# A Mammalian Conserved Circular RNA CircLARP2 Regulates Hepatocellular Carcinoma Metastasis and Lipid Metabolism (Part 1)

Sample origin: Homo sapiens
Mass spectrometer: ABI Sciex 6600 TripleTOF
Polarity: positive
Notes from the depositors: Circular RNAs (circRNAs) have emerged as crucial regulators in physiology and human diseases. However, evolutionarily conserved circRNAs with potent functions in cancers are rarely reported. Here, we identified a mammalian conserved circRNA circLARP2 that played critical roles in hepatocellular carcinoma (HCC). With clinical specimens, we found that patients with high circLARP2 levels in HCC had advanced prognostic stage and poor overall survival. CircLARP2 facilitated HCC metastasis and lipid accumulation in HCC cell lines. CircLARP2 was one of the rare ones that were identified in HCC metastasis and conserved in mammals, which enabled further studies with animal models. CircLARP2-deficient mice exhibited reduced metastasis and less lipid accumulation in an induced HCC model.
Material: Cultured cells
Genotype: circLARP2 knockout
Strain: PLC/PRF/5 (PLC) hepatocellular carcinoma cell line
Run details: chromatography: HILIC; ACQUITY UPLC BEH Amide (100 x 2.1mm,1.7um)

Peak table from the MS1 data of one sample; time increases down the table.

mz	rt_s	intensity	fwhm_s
1434.088	689	1.1e7	6
1437.142	689	3.6e6	6
438.297	689	3.0e6	7
1488.142	689	2.1e6	6
1451.148	689	1.6e6	6
575.430	690	1.8e7	6
759.571	690	1.7e7	11
266.284	690	9.0e6	8
808.620	690	8.6e6	9
790.571	690	7.7e6	4
836.648	690	5.7e6	9
308.294	690	5.6e6	9
1460.108	690	4.8e6	8
1498.144	690	4.5e6	7
620.487	690	4.3e6	6
741.561	690	4.1e6	13
716.557	690	3.8e6	11
294.315	690	3.5e6	8
767.576	690	3.4e6	19
279.268	690	2.6e6	6
684.531	690	2.3e6	9
740.493	690	2.2e6	6
365.195	690	2.0e6	5
480.307	690	1.9e6	5
809.586	690	1.8e6	7
1481.205	690	1.8e6	7
776.638	690	1.6e6	3
462.297	690	1.7e7	8
1474.158	690	7.9e6	9
484.281	690	4.7e6	6
803.663	690	2.8e6	9
1528.168	690	2.2e6	5
611.538	691	2.3e7	7
1430.092	692	2.6e7	7
1480.107	692	1.9e7	6
390.276	692	1.5e7	12
392.292	692	1.3e7	6
782.568	692	1.0e7	6
637.554	692	9.7e6	7
361.273	692	8.4e6	7
774.540	692	6.4e6	7
618.552	692	5.4e6	9
1504.106	692	4.8e6	5
791.576	692	4.7e6	6
914.661	692	4.6e6	7
1499.148	692	3.5e6	9
641.548	692	3.4e6	3
292.299	692	3.2e6	11
1510.127	692	3.0e6	3
311.257	692	2.5e6	6
1507.214	692	1.6e6	7
890.661	693	2.1e7	10
834.636	693	1.4e7	8
751.548	693	8.2e6	6
750.538	693	7.1e6	7
678.543	693	4.4e6	7
1530.121	693	2.6e6	4
1490.150	694	1.4e7	7
1540.167	694	7.3e6	7
1464.136	694	4.3e6	6
1567.185	694	4.2e6	4
391.280	694	3.6e6	12
537.523	694	2.5e6	6
655.562	694	2.1e6	14
387.288	694	1.9e6	7
338.341	694	1.9e6	15
1496.194	695	2.0e6	4
1516.166	696	1.1e7	9
852.643	696	6.8e6	9
944.700	696	5.3e6	5
1509.202	696	2.9e6	4
602.585	696	2.7e6	4
926.691	696	2.4e6	3
1534.214	696	8.5e6	10
1522.215	696	6.9e6	8
1542.179	696	5.8e6	13
1550.208	697	2.5e7	6
662.534	697	3.6e6	4
706.563	697	3.3e6	7
1560.226	698	8.7e6	15
918.685	698	5.6e6	5
807.635	698	4.5e6	5
1520.189	698	3.6e6	6
1573.258	698	1.1e7	7
659.596	698	8.4e6	7
1584.227	698	6.0e6	7
301.833	698	2.3e6	6
1588.235	698	2.2e6	8
563.535	699	1.1e7	17
1546.214	699	8.0e6	9
688.547	699	3.3e6	8
1598.210	700	4.1e6	12
589.552	700	3.4e6	11
1581.228	700	2.2e6	6
549.487	700	2.0e6	6
817.678	700	1.7e6	5
848.648	701	1.2e7	10
1572.217	701	4.2e6	7
1610.237	701	2.9e6	12
1630.261	702	1.1e7	11
